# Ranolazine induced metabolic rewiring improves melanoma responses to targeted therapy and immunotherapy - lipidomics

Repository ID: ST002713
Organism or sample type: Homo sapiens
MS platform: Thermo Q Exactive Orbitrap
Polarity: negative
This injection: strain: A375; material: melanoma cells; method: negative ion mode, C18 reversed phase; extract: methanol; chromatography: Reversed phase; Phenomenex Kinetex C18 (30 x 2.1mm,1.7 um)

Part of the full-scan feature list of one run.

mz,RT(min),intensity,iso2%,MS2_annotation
639.5574,2.74,3.9e5,-,
295.2644,2.74,2.6e5,-,
865.5032,2.80,1.5e6,-,
383.3174,2.80,2.5e5,-,
283.2643,2.81,4.9e7,2,
641.5730,2.81,6.2e6,10,C39H77O6-
365.2674,2.81,1.5e6,-,
482.2544,2.81,5.2e5,-,
368.2416,2.81,3.0e5,-,
589.5181,2.81,2.8e5,-,
341.2230,2.81,2.1e5,-,
201.9250,2.81,2.1e5,-,
757.9159,2.82,4.3e5,-,
351.2521,2.82,2.1e5,-,
457.2264,2.82,6.1e5,24,
817.5039,2.82,3.0e5,-,
1354.7862,2.82,2.1e5,39,
867.5166,2.83,7.1e5,-,
1151.7064,2.84,1.8e5,26,
309.2801,2.84,4.8e5,-,
165.0399,2.86,2.8e5,-,
631.3412,2.87,5.4e5,34,
881.5194,2.87,5.3e5,-,
483.2232,2.87,3.7e5,-,
655.3857,2.88,7.6e6,10,
658.3604,2.88,1.2e6,10,
641.3703,2.88,2.8e5,-,
819.5193,2.89,9.4e5,25,PG 40:7; C46H77O10P [M-H]-
732.4831,2.89,4.1e5,-,
465.4313,2.89,3.7e5,-,
397.3323,2.89,3.5e5,-,
869.5256,2.89,3.1e5,-,
806.4984,2.89,2.2e5,-,
693.4721,2.89,2.2e5,-,
807.5024,2.89,2.1e5,-,
857.5193,2.91,1.6e6,-,
719.4877,2.91,8.4e5,-,PG 32:1; C38H73O10P [M-H]-
297.2800,2.91,3.9e5,-,
445.3536,2.92,5.6e6,4,
833.5189,2.92,8.1e5,-,PI 34:2; C43H79O13P [M-H]-
758.4985,2.92,8.0e5,-,
832.5142,2.92,4.8e5,-,
431.3380,2.92,2.2e5,-,
907.5351,2.92,2.2e5,-,
389.3094,2.93,1.7e6,3,
883.5349,2.94,6.8e6,-,
859.5343,2.94,1.2e6,-,
745.5035,2.94,1.0e6,22,PG 34:2; C40H75O10P [M-H]-
808.5139,2.94,3.9e5,-,
784.5142,2.96,5.5e5,-,
733.5062,2.96,3.4e5,-,
847.5344,2.96,3.1e5,-,
871.5346,2.96,1.2e6,-,PI 37:4; C46H81O13P [M-H]-
734.5007,2.96,5.2e5,-,
772.5152,2.96,5.1e5,-,
771.5193,2.96,3.0e5,-,
645.4508,2.96,2.0e5,-,
897.5502,2.97,4.1e5,-,
775.5625,2.97,2.3e5,-,
822.5310,2.98,3.3e5,-,
869.5583,2.98,3.0e5,-,
782.4965,2.98,1.9e5,-,
760.5139,2.99,6.2e6,-,PS 34:1; C40H76NO10P [M-H]-
733.5508,2.99,2.2e6,12,
311.2957,2.99,1.6e6,-,
909.5503,2.99,1.3e6,-,
134.8935,2.99,7.5e5,-,
721.5036,2.99,5.3e5,-,
873.5478,2.99,3.2e5,-,
136.8905,2.99,2.9e5,-,
411.3482,2.99,2.7e5,-,
747.5187,3.00,1.0e7,14,
834.5296,3.00,3.3e6,-,
861.5503,3.00,2.6e6,-,PI 36:2; C45H83O13P [M-H]-
847.4439,3.00,1.1e6,18,
736.5139,3.00,7.2e5,10,C38H75NO10P-
885.5501,3.01,4.4e7,-,
786.5295,3.01,5.3e6,-,PS 36:2; C42H78NO10P [M-H]-
810.5293,3.01,8.9e5,-,C44H78NO10P [M-H]-
985.4755,3.01,8.4e5,24,
967.5530,3.01,4.1e5,-,
783.3789,3.01,1.8e5,-,
683.4167,3.03,7.6e6,11,
911.5657,3.03,3.0e6,-,PI 40:5; C49H85O13P [M-H]-
759.5662,3.03,2.6e6,-,
686.3912,3.03,7.1e5,10,
669.4013,3.03,4.0e5,-,
537.4891,3.03,2.4e5,-,
707.4281,3.03,1.9e5,-,
836.5447,3.04,6.5e6,-,PS 40:5; C46H80NO10P [M-H]-
774.5319,3.04,3.0e6,-,
773.5346,3.04,2.4e6,-,PG 36:2; C42H79O10P [M-H]-
873.4596,3.04,2.4e5,-,
849.5487,3.04,1.9e5,-,
887.5616,3.04,9.9e6,13,
507.4783,3.04,5.3e5,-,
425.3637,3.04,3.2e5,-,
812.5452,3.06,2.9e6,-,
762.5301,3.06,2.7e6,-,
747.5664,3.06,1.6e6,10,
564.3444,3.06,1.6e6,-,
800.5455,3.06,4.5e5,-,
673.4817,3.06,3.9e5,-,
473.3850,3.07,1.6e6,-,
1082.6848,3.07,9.8e5,26,
750.5303,3.07,4.4e5,-,
777.5772,3.07,4.2e5,13,
899.5652,3.07,3.9e5,-,
325.3113,3.07,3.6e5,-,
863.5649,3.08,1.7e6,-,
1022.6633,3.08,2.8e5,-,
850.5595,3.08,2.2e5,-,
788.5451,3.09,2.8e7,-,
913.5811,3.09,2.5e6,-,PI 40:4; C49H87O13P [M-H]-
439.3794,3.09,1.9e5,-,
838.5604,3.10,3.9e6,-,
223.0279,3.10,7.8e5,-,
901.5807,3.10,5.0e5,-,PI 39:3; C48H87O13P [M-H]-
239.0594,3.10,3.6e5,-,
325.0786,3.10,2.1e5,-,
875.4752,3.10,1.8e5,-,
777.5497,3.11,7.7e5,-,
808.5724,3.11,2.4e5,-,
1491.1136,3.11,2.0e5,-,
761.5819,3.12,2.0e7,12,
814.5609,3.12,4.3e6,-,C42H78NO8P [M+CH3COO]-
687.5427,3.12,9.7e5,-,
812.9706,3.12,6.7e5,-,
920.6323,3.12,4.0e5,17,
826.5604,3.12,3.4e5,-,
690.5077,3.12,3.4e5,-,
860.6095,3.12,2.1e5,-,
737.5404,3.12,2.1e5,-,
764.5452,3.13,9.6e6,12,
802.5611,3.13,2.1e6,-,C42H80NO8P [M+HCOO]-
834.5879,3.13,3.2e5,-,
487.4006,3.13,2.6e5,-,
787.5969,3.14,4.6e5,-,
736.4910,3.14,2.9e5,-,
790.5605,3.15,2.3e7,-,
864.5761,3.15,3.6e6,-,
339.3268,3.15,7.3e5,-,
915.5922,3.15,4.5e5,-,
852.5757,3.15,3.9e5,-,
365.3424,3.15,3.3e5,-,
872.5669,3.15,2.9e5,-,
255.1970,3.15,2.6e5,-,
712.4929,3.15,2.3e5,-,
767.5193,3.15,1.9e5,-,
828.5767,3.17,8.9e5,-,
764.5967,3.17,4.7e5,-,
381.3739,3.17,2.7e5,-,
840.5761,3.18,3.8e6,-,
775.5495,3.18,3.5e6,-,
134.8935,3.18,9.3e5,-,
758.5796,3.18,6.4e5,-,
775.5985,3.18,5.8e5,-,
793.5356,3.18,5.5e5,-,
579.5361,3.18,4.6e5,-,
136.8905,3.18,3.4e5,-,
898.5818,3.18,2.8e5,-,
453.3952,3.18,2.3e5,-,
698.5580,3.18,1.9e5,-,
158.9381,3.18,1.9e5,-,
339.2906,3.18,1.8e5,-,
816.5766,3.18,2.4e7,-,PC 34:2; C42H80NO8P [M+CH3COO]-
778.5610,3.18,2.7e6,10,
890.5922,3.18,2.3e6,-,C48H82NO8P [M+CH3COO]-
762.5053,3.18,1.9e6,-,
533.4065,3.18,1.9e6,-,
688.4929,3.18,1.1e6,-,
549.5256,3.18,8.8e5,-,
819.5508,3.18,5.3e5,-,
313.0786,3.18,2.8e5,-,
916.6019,3.18,2.5e5,-,
726.5087,3.18,2.1e5,-,
853.5797,3.18,2.1e5,-,
732.4982,3.18,2.1e5,-,
750.5075,3.18,2.1e5,-,
842.5919,3.21,1.1e7,-,
866.5919,3.21,5.5e6,-,
720.4982,3.21,4.2e6,-,
738.5088,3.21,1.4e6,-,PE 36:4; C41H74NO8P [M-H]-
501.4165,3.21,1.3e6,-,
813.9777,3.21,6.9e5,-,
750.5650,3.21,5.8e5,-,C38H78NO7P [M+CH3COO]-
829.5797,3.21,4.2e5,-,
571.4695,3.21,3.4e5,-,
878.5909,3.21,2.7e5,-,
568.4947,3.21,2.4e5,-,
804.5766,3.22,7.8e6,-,
830.5921,3.22,4.8e6,-,
714.5085,3.22,3.5e6,-,PE 34:2; C39H74NO8P [M-H]-
892.6070,3.22,2.2e6,-,
774.5673,3.22,6.9e5,-,
854.5909,3.22,3.9e5,-,
848.5826,3.22,3.8e5,-,
353.3427,3.22,2.6e5,-,
792.5767,3.24,2.2e7,12,
746.5137,3.24,1.2e7,-,
764.5210,3.24,6.6e6,-,
740.5242,3.24,4.5e6,-,PE 36:3; C41H76NO8P [M-H]-
850.5971,3.24,1.1e6,-,C48H85NO9P-
789.6118,3.24,9.9e5,-,
734.5133,3.24,9.0e5,-,
824.5817,3.24,6.6e5,-,
702.5085,3.24,6.1e5,-,
800.5827,3.24,5.0e5,-,
795.5495,3.24,5.0e5,-,
594.5105,3.24,4.0e5,-,
880.6064,3.24,3.3e5,-,
409.4053,3.24,2.5e5,-,
818.5920,3.26,6.3e7,-,
722.5133,3.26,1.6e7,13,
772.5291,3.26,5.3e6,-,C45H76NO7P [M-H]-
868.6067,3.26,2.8e6,-,PC 38:4; C46H84NO8P [M+CH3COO]-
728.5246,3.26,1.5e6,-,PE 35:2; C40H76NO8P [M-H]-
821.5665,3.26,8.9e5,21,
826.5972,3.26,7.9e5,-,
856.6071,3.26,6.6e5,-,
752.5230,3.26,5.6e5,-,
672.4979,3.26,4.9e5,-,
690.5082,3.26,4.8e5,-,
900.5952,3.26,4.5e5,-,
876.6129,3.26,4.1e5,-,
1482.0906,3.26,3.6e5,61,
844.6073,3.28,2.8e7,-,PC 36:2; C44H84NO8P [M+CH3COO]-
748.5286,3.28,2.5e7,-,
716.5240,3.28,9.8e6,11,PE 34:1; C39H76NO8P [M-H]-
806.5905,3.28,2.5e6,14,
894.6227,3.28,1.6e6,-,
698.5135,3.28,1.3e6,-,C39H74NO7P [M-H]-
852.6121,3.28,1.1e6,-,
367.3581,3.28,5.7e5,-,
847.5818,3.28,4.6e5,-,
621.5829,3.28,3.0e5,-,
1476.0991,3.28,2.8e5,-,
742.5397,3.30,2.2e7,-,
766.5394,3.30,1.3e7,21,
832.6075,3.30,5.6e6,-,
790.5362,3.30,4.8e6,-,PE 40:6; C45H78NO8P [M-H]-
596.5261,3.30,4.2e6,-,
778.5966,3.30,3.3e6,14,C40H82NO7P [M+CH3COO]-
870.6226,3.30,2.8e6,-,
776.5815,3.30,2.3e6,-,C42H83NO9P-
736.5291,3.30,2.2e6,15,
599.5007,3.30,1.8e6,-,
760.5296,3.30,1.5e6,-,
591.5726,3.30,5.4e5,-,
572.4818,3.30,4.8e5,-,
920.6384,3.30,3.6e5,-,
582.5102,3.30,3.1e5,-,
423.4208,3.30,2.8e5,-,
754.5379,3.30,2.3e5,-,
1190.7779,3.30,2.1e5,-,
804.6132,3.32,7.3e6,-,
730.5398,3.32,2.7e6,9,PE 35:1; C40H78NO8P [M-H]-
762.5439,3.32,2.3e6,-,C44H78NO7P [M-H]-
802.5988,3.32,1.9e6,-,C44H85NO9P-
674.5133,3.32,1.4e6,10,
858.6233,3.32,1.4e6,-,
536.5046,3.32,8.6e5,-,
534.4092,3.32,6.8e5,-,
712.5288,3.32,3.6e5,-,
750.5442,3.35,1.6e7,15,C43H78NO7P [M-H]-
820.6056,3.35,1.4e7,12,
774.5444,3.35,9.5e6,-,
700.5291,3.35,7.2e6,-,C39H76NO7P [M-H]-
843.6596,3.35,8.2e5,-,
756.5553,3.35,7.5e5,-,
828.6134,3.35,7.5e5,-,
896.6372,3.35,7.3e5,-,
854.6284,3.35,7.3e5,-,
831.6323,3.35,6.6e5,-,
878.6281,3.35,6.1e5,-,
790.5988,3.35,2.5e5,-,
800.5565,3.35,2.0e5,-,
844.6604,3.35,1.9e5,-,
846.6228,3.37,1.5e7,13,PC 36:1; C44H86NO8P [M+CH3COO]-
776.5589,3.37,1.2e7,-,C45H80NO7P [M-H]-
595.5423,3.37,7.3e6,7,
872.6391,3.37,3.7e6,-,PC 38:2; C46H88NO8P [M+CH3COO]-
726.5450,3.37,3.5e6,-,C41H78NO7P [M-H]-
598.5166,3.37,1.5e6,-,
869.6759,3.37,1.4e6,-,
719.5428,3.37,4.3e5,-,
880.6443,3.37,4.2e5,-,
619.5528,3.37,3.9e5,-,
305.1976,3.37,3.8e5,-,
535.5203,3.37,3.4e5,-,
823.5809,3.37,3.3e5,-,
1132.7738,3.37,2.9e5,-,
571.4977,3.37,2.6e5,-,
581.5275,3.37,2.4e5,-,
816.6127,3.37,2.3e5,-,
922.6538,3.37,2.2e5,-,
792.6143,3.37,2.0e5,-,
593.3731,3.37,1.9e5,-,
688.5282,3.37,1.9e5,-,
744.5553,3.39,1.8e7,13,
770.5707,3.39,1.6e6,-,PE 38:2; C43H82NO8P [M-H]-
764.5585,3.39,1.3e6,-,C44H80NO7P [M-H]-
714.5449,3.39,9.2e5,-,C40H78NO7P [M-H]-
834.6188,3.39,8.5e5,-,
1192.7946,3.39,7.6e5,-,
849.5966,3.39,3.3e5,-,
451.4524,3.39,2.5e5,-,
782.5691,3.39,2.1e5,-,
740.5600,3.39,2.0e5,-,
806.6279,3.41,2.6e6,11,
830.6291,3.41,1.2e6,-,C44H86NO7P [M+CH3COO]-
860.6385,3.41,7.1e5,-,
857.6773,3.41,7.0e5,-,SM 42:2;O2; C47H93N2O6P [M+HCOO]-
625.5056,3.41,6.2e5,-,
633.6195,3.41,4.2e5,15,
898.6536,3.41,4.1e5,-,
758.5701,3.41,3.9e5,-,
1030.7417,3.41,2.5e5,-,
886.6553,3.41,2.3e5,-,
465.4678,3.41,2.2e5,-,
856.6431,3.41,2.0e5,-,
778.5738,3.43,5.7e6,-,
728.5604,3.43,3.8e6,-,C41H80NO7P [M-H]-
702.5432,3.43,1.7e6,-,
845.6757,3.43,1.5e6,-,
832.6447,3.43,1.0e6,-,C46H91NO9P-
651.5211,3.43,6.4e5,-,
796.5862,3.43,3.7e5,-,
871.6919,3.44,7.6e6,-,
874.6568,3.44,1.1e6,-,
1194.8096,3.44,1.0e6,22,
849.6391,3.44,5.8e5,-,
754.5758,3.44,5.5e5,-,C43H82NO7P [M-H]-
1134.7867,3.44,2.7e5,-,
882.6599,3.44,2.5e5,-,
766.5746,3.44,2.4e5,-,
797.6518,3.44,2.2e5,-,
623.5738,3.45,4.3e6,9,
626.5482,3.45,1.0e6,-,
900.6706,3.45,6.3e5,-,
772.5860,3.45,5.4e5,-,
677.5367,3.45,3.8e5,-,
639.5215,3.45,2.1e5,-,
563.5529,3.45,1.9e5,-,
868.6890,3.46,8.4e5,-,
798.6027,3.46,5.4e5,-,
742.5749,3.46,2.4e5,-,
665.5372,3.46,2.1e5,-,
842.6721,3.46,2.0e5,-,
847.6836,3.46,1.9e5,-,
705.6763,3.46,1.9e5,-,
627.5212,3.47,2.9e6,10,
780.5887,3.47,9.9e5,-,
859.6934,3.47,8.4e5,18,
729.5907,3.47,4.9e5,-,
1032.7569,3.47,3.5e5,-,
885.7101,3.47,3.3e5,-,
926.6863,3.47,2.0e5,-,
972.7347,3.47,1.9e5,-,
653.5370,3.49,2.4e6,10,
730.5743,3.49,7.7e5,-,
678.6050,3.49,3.2e5,-,
675.6667,3.49,3.1e5,25,
703.5523,3.50,3.9e6,-,
679.5525,3.50,1.3e6,-,
704.6206,3.50,1.1e6,-,
756.5914,3.50,8.0e5,-,
834.6595,3.50,5.0e5,-,
707.5961,3.50,4.4e5,-,
1421.9499,3.50,2.4e5,-,
1447.9653,3.50,2.4e5,-,
493.4995,3.50,2.4e5,-,
507.5149,3.50,2.3e5,-,
644.5986,3.50,1.9e5,-,
1371.9333,3.50,1.9e5,-,
689.5360,3.50,1.8e5,-,
873.7069,3.51,4.0e6,16,
1423.9657,3.51,1.1e6,-,
1397.9499,3.51,4.8e5,-,
876.6779,3.51,4.1e5,-,
782.6070,3.51,3.0e5,-,
1449.9813,3.52,1.1e6,-,
870.7072,3.52,8.9e5,-,
826.6341,3.52,5.6e5,-,C47H89NO8P-
902.6863,3.52,5.1e5,-,
800.6181,3.52,4.3e5,-,
1411.9662,3.52,3.2e5,-,
667.5528,3.52,2.7e5,-,
1399.9645,3.54,9.8e5,-,
705.5667,3.54,9.7e5,-,
651.6057,3.54,5.0e5,-,
928.7021,3.54,4.8e5,-,
1437.9811,3.54,3.9e5,-,
692.6207,3.54,3.9e5,-,
1373.9488,3.54,3.5e5,-,
757.6228,3.54,2.0e5,-,
655.5525,3.54,1.1e7,10,
1425.9808,3.54,2.3e6,-,
641.5368,3.54,3.8e5,-,
731.5805,3.54,3.5e5,-,
